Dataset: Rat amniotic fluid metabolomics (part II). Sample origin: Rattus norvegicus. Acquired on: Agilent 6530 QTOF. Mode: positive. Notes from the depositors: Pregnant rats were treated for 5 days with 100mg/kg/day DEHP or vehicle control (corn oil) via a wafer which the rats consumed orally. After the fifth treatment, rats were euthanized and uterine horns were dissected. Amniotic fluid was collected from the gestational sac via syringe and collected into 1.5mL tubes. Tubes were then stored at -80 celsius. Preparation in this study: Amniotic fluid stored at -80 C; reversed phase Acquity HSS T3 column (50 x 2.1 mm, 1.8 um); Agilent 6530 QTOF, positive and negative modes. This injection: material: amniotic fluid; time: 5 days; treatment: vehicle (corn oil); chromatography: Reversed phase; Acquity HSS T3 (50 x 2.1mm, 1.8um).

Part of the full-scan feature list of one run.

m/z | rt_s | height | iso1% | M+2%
324.259 | 1258 | 2.8e3 | - | -
311.220 | 1258 | 2.7e3 | - | -
173.967 | 1260 | 1.9e3 | - | -
295.175 | 1261 | 8.0e3 | - | -
273.184 | 1262 | 2.5e3 | - | -
343.332 | 1263 | 2.3e3 | - | -
424.343 | 1263 | 2.2e3 | - | -
117.960 | 1264 | 1.9e3 | - | -
266.144 | 1265 | 3.1e3 | - | -
448.343 | 1266 | 2.2e3 | - | -
389.195 | 1266 | 4.9e3 | 26 | -
505.273 | 1266 | 3.4e3 | 37 | -
291.192 | 1267 | 3.1e3 | - | -
156.988 | 1267 | 2.7e3 | - | -
206.166 | 1267 | 2.0e3 | - | -
510.223 | 1267 | 1.9e3 | 35 | -
253.212 | 1268 | 3.7e3 | - | -
129.027 | 1268 | 2.9e3 | - | -
312.361 | 1268 | 1.8e3 | - | -
253.215 | 1268 | 3.0e3 | - | -
355.245 | 1268 | 2.1e3 | - | -
175.603 | 1268 | 2.1e3 | 35 | -
277.212 | 1269 | 2.3e3 | - | -
388.280 | 1269 | 1.9e3 | - | -
392.312 | 1269 | 2.2e3 | - | -
117.956 | 1269 | 2.1e3 | - | -
139.979 | 1270 | 1.9e3 | - | -
279.219 | 1270 | 2.0e3 | - | -
139.974 | 1270 | 1.8e3 | - | -
339.252 | 1271 | 4.6e3 | 21 | -
143.030 | 1271 | 2.7e3 | - | -
265.178 | 1271 | 2.0e3 | - | -
178.119 | 1271 | 2.0e3 | - | -
269.210 | 1272 | 8.1e3 | 13 | -
309.226 | 1272 | 2.5e3 | - | -
200.026 | 1273 | 2.0e3 | - | -
402.357 | 1273 | 6.0e3 | 22 | -
241.216 | 1273 | 2.2e3 | - | -
295.216 | 1274 | 2.7e3 | - | -
265.184 | 1274 | 2.2e3 | - | -
